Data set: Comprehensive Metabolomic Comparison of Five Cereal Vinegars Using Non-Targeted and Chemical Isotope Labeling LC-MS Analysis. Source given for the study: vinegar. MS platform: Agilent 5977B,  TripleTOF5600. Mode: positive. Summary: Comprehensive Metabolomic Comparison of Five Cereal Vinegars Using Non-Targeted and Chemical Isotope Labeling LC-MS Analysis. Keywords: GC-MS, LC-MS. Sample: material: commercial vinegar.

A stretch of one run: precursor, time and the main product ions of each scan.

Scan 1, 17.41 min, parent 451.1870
big peaks: 451.1884
mid-size peaks: 291.1173 292.1785 321.0764
small peaks: 132.0815 144.0979 201.0747 243.0385 251.0905 273.1075 279.0871 289.0915 291.0901 315.1850 337.1303 343.1295 353.1938 393.1349 405.1726 433.1687 433.1821 433.2255

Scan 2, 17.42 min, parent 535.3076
big peaks: 535.3149
mid-size peaks: 325.1694 392.2399 443.1797
small peaks: 72.0780 226.1030 255.1094 392.2620 517.2245 517.3047

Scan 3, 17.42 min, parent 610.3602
big peaks: 266.9939 281.0506 355.0702
mid-size peaks: 147.0664 221.0848 240.1042 265.0450 326.1998 326.9598 353.1816 354.1671 354.1888 384.9551 400.9697 400.9893 415.0209 439.2741 466.2814 467.2595 610.3528
small peaks: 73.0504 467.2913

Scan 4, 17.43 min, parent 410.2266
big peaks: 116.0694 126.0898 154.0868 267.1729
mid-size peaks: 70.0672 86.1027 110.0607 138.0876 164.0647 164.0747 166.0542 182.0816 203.0817 249.1607 267.1818 410.2253
small peaks: 82.0667 138.0643 293.0931 336.1889 392.1770

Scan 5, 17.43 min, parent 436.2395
big peaks: 164.1057 305.1471 418.1793 418.2367
mid-size peaks: 72.0784 136.1096 149.0172 149.0628 192.0986 209.0528 224.0860 233.1610 291.2068 323.1570 390.2426 418.2139
small peaks: 86.1034 108.0445 134.9915

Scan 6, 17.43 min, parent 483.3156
big peaks: 72.0839 255.1591 255.1714 368.2350
mid-size peaks: 86.0952 116.0701 128.1007 137.0588 178.0850 185.1320 207.1077 211.0460 279.2332 359.2560 394.1638 437.0865 465.1819 465.2276
small peaks: 211.1342 465.2596

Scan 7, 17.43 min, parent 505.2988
big peaks: 295.1668 408.2437 505.2962
mid-size peaks: 86.1007 144.1003 217.1396 362.2421 487.1812
small peaks: 70.0719

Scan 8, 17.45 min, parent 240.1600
big peaks: 67.0538 109.0978 137.0929 170.0959 183.0753 222.1486 240.1572
mid-size peaks: 86.0633 94.0666 98.0632 124.0745 152.1067 154.0611 166.1173 194.1494 194.1602
small peaks: 72.9358 126.0587

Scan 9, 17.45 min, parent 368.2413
big peaks: 149.0257 302.2135 314.2018 314.2159 332.2151 350.2187
mid-size peaks: 86.0961 132.0788 158.0897 214.1190 250.1318 284.2090 332.2401
small peaks: 81.0311 192.1043

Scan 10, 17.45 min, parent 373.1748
big peaks: 250.9771 268.9990 357.0638
mid-size peaks: 73.0489 75.0459 207.0212 249.9955 252.9625 267.9961 283.0460 302.1394 355.1283
small peaks: 86.0993 224.0711 224.9211 248.9848 249.0015 251.9670 266.9940 319.2252

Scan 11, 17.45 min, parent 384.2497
big peaks: 70.0667 86.0973 116.0681 117.0889 166.0745 225.1258 251.0802 252.0821 262.0938 263.0629 267.1162 277.0747 278.1069 280.0756 290.0494 306.0912 308.0598 308.1006 334.0651 348.1696 369.0860 384.2534

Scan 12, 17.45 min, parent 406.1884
big peaks: 120.0819 137.0624 162.0921 167.0818 173.0501 175.0779 205.0862 217.0962 219.1018 261.0896 267.1127 325.0999 388.1932 406.1845
mid-size peaks: 95.0522 130.0607 131.0476 149.0265 163.0711 190.0667 211.0643 236.1388

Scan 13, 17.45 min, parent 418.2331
big peaks: 70.0662 229.1500
mid-size peaks: 120.0774 148.0483 172.0602 231.0817 400.2545 418.2296
small peaks: 72.0847 151.0768 167.0777 191.0846

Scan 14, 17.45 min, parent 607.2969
big peaks: 233.1498 265.1762 283.1909 412.1508 440.1432 607.2905
mid-size peaks: 121.0664 163.0609 205.1644 460.2018
small peaks: 59.0638 85.0250 91.0524 121.1029 123.1091 139.1097 215.1466 251.1697 325.1273 363.1477 440.1217 589.2275

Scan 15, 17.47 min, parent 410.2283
big peaks: 116.0721 126.0934 154.0867 164.0705 267.1768
mid-size peaks: 86.0994 117.0630 138.0861 138.0960 182.0745 182.0830 238.9067 249.1577 251.1386 322.1583
small peaks: 138.0587

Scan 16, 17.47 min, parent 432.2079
big peaks: 239.1369 335.1431 335.1806
mid-size peaks: 126.0518 188.1079 289.1430 414.1243

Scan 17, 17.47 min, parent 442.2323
big peaks: 442.2281
mid-size peaks: 136.0916 182.0802 295.1190 295.1535 295.1628 424.1572
small peaks: 188.0750

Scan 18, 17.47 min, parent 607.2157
big peaks: 121.0962 233.1523 251.1632 283.1845 283.2038 561.2374 589.2721
mid-size peaks: 95.0494 121.0876 412.1537 440.1397 440.1604

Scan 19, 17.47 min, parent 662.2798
big peaks: 163.0840 167.0639 177.0585 181.0438 181.0786 191.0673 209.0793 263.0827 278.1378 280.1833 417.1583
mid-size peaks: 156.0665 209.0909 219.1094 313.1089 644.3461
small peaks: 121.0597

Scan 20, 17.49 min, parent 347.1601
big peaks: 126.0891 138.0524 154.0840 176.0746 275.2103 293.2066
mid-size peaks: 67.0531 79.0549 93.0675 98.9811 119.0909 136.0761 138.0842 153.0696 164.0664 171.1074 182.0753 182.0874 189.1243 233.1383
small peaks: 191.0340 229.1956

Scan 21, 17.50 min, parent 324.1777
big peaks: 324.1735
mid-size peaks: 95.0858 149.0251 164.1115 211.0945 212.0808 260.1642 278.1342
small peaks: 226.0838 306.2050

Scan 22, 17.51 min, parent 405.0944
big peaks: 228.1276 242.0834 249.0830 390.0760
mid-size peaks: 151.0700 162.0977 334.2279 390.0546
small peaks: 131.0849

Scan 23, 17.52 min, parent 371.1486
big peaks: 250.9679 266.9979 355.0700
mid-size peaks: 73.0483 222.9349 248.9894 265.0146 281.0511 285.0162
small peaks: 129.0526 133.0140 144.1005 178.9656 192.9826 205.0200 206.9935 207.0292 209.0651 234.0594 268.9724 278.9597 285.0704

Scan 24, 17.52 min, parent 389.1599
big peaks: 207.0307 267.9967 356.0653
mid-size peaks: 73.0461 137.0576 156.0576 175.0733 197.0584 239.0757 249.0896 251.9667 266.9969 282.0572 285.0818 300.0952 308.0970 321.1243 353.1366 353.2971 389.1557
small peaks: 221.0700 268.0212

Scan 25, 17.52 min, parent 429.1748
big peaks: 352.0806 383.1748 384.1030
mid-size peaks: 251.1005 308.0624 334.0846 351.0764 369.1048 383.1050 429.1736
small peaks: 198.0988 241.0940 279.0551 333.1450

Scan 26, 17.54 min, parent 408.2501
big peaks: 86.0981 152.1055 154.1218 362.1992 408.2470
mid-size peaks: 69.0691 70.0720 84.0462 181.0865 345.1861 390.2636
small peaks: 124.1159

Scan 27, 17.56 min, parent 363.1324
big peaks: 220.1432
mid-size peaks: 67.0543 81.0319 116.0672 131.0777 147.1154 152.0787 165.1313 205.0757 310.1989
small peaks: 103.0530

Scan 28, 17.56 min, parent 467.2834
big peaks: 144.1015
mid-size peaks: 70.0649 86.0933 175.1200 467.2785
small peaks: 70.0704 179.1073 421.1442

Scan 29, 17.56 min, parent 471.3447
big peaks: 131.0470 135.0465 354.2276 365.1394
mid-size peaks: 70.0667 152.1109

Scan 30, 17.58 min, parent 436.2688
big peaks: 124.0397 436.2650
mid-size peaks: 80.0520 171.0975 192.1015 418.2659
small peaks: 55.0567 93.0702 109.0687 132.0797 146.0927 149.0232 164.1019 218.0212 220.0880 277.2135 323.1672

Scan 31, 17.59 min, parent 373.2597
big peaks: 73.0492 252.9694 267.0014 268.9968 357.0521
mid-size peaks: 86.0931 144.0980 149.0034 151.0413 178.9760 209.0293 214.1645 250.9641 250.9924 267.0233 270.9728 281.1194 283.0516 357.0729
small peaks: 69.0742 164.9807 277.1124

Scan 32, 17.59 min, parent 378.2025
big peaks: 134.0936 304.2007 350.2125
mid-size peaks: 70.0669 98.0996 115.0536 130.0636 132.0873 167.0756 223.1409 276.2110 283.1569 350.1957 360.2009 363.0914
small peaks: 144.1002 308.1763

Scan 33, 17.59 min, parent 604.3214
big peaks: 120.0811 211.1444 421.1675 464.2388 595.7218 604.3235
mid-size peaks: 86.1027 119.0439 150.0906 166.0919 271.1645 271.1831 290.1036 316.1051 586.2887
small peaks: 86.0929 136.0742

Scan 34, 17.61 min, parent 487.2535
big peaks: 132.0839 150.0913 487.2588
mid-size peaks: 86.0957 169.0740 178.0838 213.1610 275.1440
small peaks: 198.1137 213.0600 213.1177 294.1777

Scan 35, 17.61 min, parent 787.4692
big peaks: 787.4633
mid-size peaks: 271.1761 299.1736 381.2203 384.2674 438.2349 464.2422 509.2554 509.2819 622.3397 622.3782 643.3452
small peaks: 183.1535 197.1227 214.1212 347.1776 410.2433 438.1980 438.2519 481.3054 577.3273 622.4078

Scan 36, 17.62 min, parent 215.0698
big peaks: 115.0530 141.0677 144.0557
mid-size peaks: 65.0399 77.0380 91.0531 107.0478 116.0635 121.0247 127.0531 128.0608 129.0671 131.0517 131.0827 139.0528 157.0650 168.0527 169.0614
small peaks: 93.0326 133.1076 150.0458 159.0795

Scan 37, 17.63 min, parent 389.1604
big peaks: 137.0613 167.0781 248.9883 251.9645 267.9855 356.0642 356.0829 371.1630
mid-size peaks: 73.0485 122.0359 128.0561 145.0591 147.0666 173.1320 210.1153 212.1095 218.0775 228.1156 253.0870 265.0101 267.0017 269.1037

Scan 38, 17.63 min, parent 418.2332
big peaks: 70.0668 128.1059 263.1311 263.1460
mid-size peaks: 70.0283 91.0526 146.0679 163.0740 181.0722 263.1168 269.0910 330.0958
small peaks: 84.0830 86.0982 140.0703 242.0823 267.0645

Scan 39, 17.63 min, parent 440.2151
big peaks: 293.1423
mid-size peaks: 70.0690 86.0949 144.1037 260.0743
small peaks: 72.0821 120.0820

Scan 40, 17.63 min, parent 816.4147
big peaks: 332.1606 479.2099
mid-size peaks: 217.1278 245.1286 364.1464 582.2872 582.3271 696.2441 798.3826
small peaks: 86.0949 162.0950 217.1379 479.2344 798.3448

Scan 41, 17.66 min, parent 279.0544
big peaks: 149.0232
mid-size peaks: 121.0286 201.0471
small peaks: 65.0407 93.0347 159.0105

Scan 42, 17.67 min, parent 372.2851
big peaks: 86.0978 160.1337 185.1659 250.9682 268.0016 356.0758
mid-size peaks: 69.0726 72.0821 73.0486 130.0506 147.0743 198.1471 208.0276 213.1525 223.9416 249.9888 250.9835 251.9697 259.1982 266.0308 266.9999 282.0564

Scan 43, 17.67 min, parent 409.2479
big peaks: 86.0975 154.1219 196.0752 296.1533 296.1659 296.1795 328.1629 363.1305 391.2456
mid-size peaks: 55.9352 56.9648 140.1017 153.1144 200.1053 265.1067
small peaks: 81.0734

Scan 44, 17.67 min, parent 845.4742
big peaks: 128.0714 269.1457 567.2899 567.3170 845.4814
mid-size peaks: 241.1540 382.2363 496.2545 652.3975 680.3879 680.4144
small peaks: 147.0437 241.1381 299.1769 496.2739 496.2965

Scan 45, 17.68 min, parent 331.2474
big peaks: 84.9959 98.9860 119.0871 144.1004
mid-size peaks: 84.0468 91.0520 128.0585 147.0439 153.0680 289.1382 313.0269

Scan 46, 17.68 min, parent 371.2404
big peaks: 250.9679 266.9978 355.0697
mid-size peaks: 73.0484 248.9915 265.0173 281.0491
small peaks: 101.0588 129.0551 133.0153 147.0668 149.0413 178.9631 191.0021 192.9809 207.0340 222.9353 268.9648 285.0087 339.0475

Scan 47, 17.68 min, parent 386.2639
big peaks: 86.0978
mid-size peaks: 69.0720 113.1085 136.0776 193.0996 245.1806 354.1240 368.1769 368.2446
small peaks: 114.0878 157.0961 191.0683 193.0838 199.1840 216.0918 227.0546 255.1714 280.1786 306.0828 341.0909 368.2581

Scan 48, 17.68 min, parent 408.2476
big peaks: 295.1624 408.2421
mid-size peaks: 152.1056 154.1249 182.0782 265.1825 390.2357
small peaks: 70.0661 86.0968 86.1019 98.0633 120.0775 166.1003 249.0830 249.1546 293.1730 362.1334 372.2513 390.1688 390.2622

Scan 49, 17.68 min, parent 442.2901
big peaks: 72.0844 86.0985 198.1150 245.1877 295.1291
mid-size peaks: 70.0726 99.0440 131.0446 148.0781 152.1076 170.1157 177.0686 200.1102
small peaks: 69.0697 280.0841

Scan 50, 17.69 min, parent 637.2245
big peaks: 637.2254
mid-size peaks: 440.1488
small peaks: 409.2522 425.1329 440.1297 635.1905

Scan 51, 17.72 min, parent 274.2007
big peaks: 201.0494
mid-size peaks: 77.0424 154.0718 173.0504 201.0350 220.0755
small peaks: 157.1005 171.0364 183.0297 256.0954

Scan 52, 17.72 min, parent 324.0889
big peaks: 165.0340 235.0408 265.0479 265.0645 283.0654
mid-size peaks: 120.9711 124.9663 136.9733 138.9851 148.9759 149.0267 161.0036 167.0172 191.0253 201.0406 209.0287 263.0380 278.1683
small peaks: 101.9407 146.9948 187.0129 217.0274

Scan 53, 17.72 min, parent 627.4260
big peaks: 627.4201
mid-size peaks: 369.2324 400.2462 609.4351
small peaks: 115.0878 153.0505 213.0560 216.1260 216.1395 276.0856 285.1839 347.1962 369.0873 399.2748 514.2344 554.3730 564.3428 609.3394

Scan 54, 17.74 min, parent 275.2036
big peaks: 201.0425 275.2010
mid-size peaks: 79.0590 84.0467 129.0641 131.0809 155.0842 192.9475 214.9191 249.0874
small peaks: 84.9640 91.0499

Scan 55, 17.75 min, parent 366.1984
big peaks: 366.1978
mid-size peaks: 121.0580 150.0890 178.0910 252.1202 260.1164 294.2104 302.1254
small peaks: 86.0956 121.0697 150.0989

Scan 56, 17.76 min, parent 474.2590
big peaks: 119.0833 211.1241 229.1473 263.1315
mid-size peaks: 86.0963 120.0781 149.0948 229.1338
small peaks: 70.0625 204.1027

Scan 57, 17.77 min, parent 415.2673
big peaks: 134.1033 271.1145 285.1516 369.1867 397.2997
mid-size peaks: 151.1020

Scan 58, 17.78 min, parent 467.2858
big peaks: 160.1332 181.0972 209.0893 259.2060
mid-size peaks: 72.0855 86.0949 259.1982 280.1689
small peaks: 55.0555 70.0638 86.1032 119.0507 185.1694 239.0614 439.1202 467.2921

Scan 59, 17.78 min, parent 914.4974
big peaks: 478.2643 636.3245 749.4074 914.4865 914.5103
mid-size peaks: 294.1852 393.2430 421.2253 421.2495 494.2591 547.2521 547.2852 565.2849 593.3251 618.3101 618.3351 749.4446 896.5208
small peaks: 86.0985 185.1694 393.2677 731.4133

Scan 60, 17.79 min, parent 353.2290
big peaks: 353.2338
mid-size peaks: 70.0651 254.0973
small peaks: 95.0886 207.0910 265.1354

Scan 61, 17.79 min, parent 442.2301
big peaks: 287.1739 295.1610 442.2262
mid-size peaks: 86.1002 194.1168 196.1305 329.1428 329.1607 343.1741 377.0687 398.1794
small peaks: 184.1034

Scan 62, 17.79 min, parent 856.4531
big peaks: 368.1578 481.2401 594.3160
mid-size peaks: 240.1004 453.2450 856.4642
small peaks: 222.0842 257.1298 376.2339 820.2874 838.4504

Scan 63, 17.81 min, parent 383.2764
big peaks: 383.2773
small peaks: 56.9684 70.0684 72.0827 91.0607 128.0664 236.1336 365.1825 365.2082
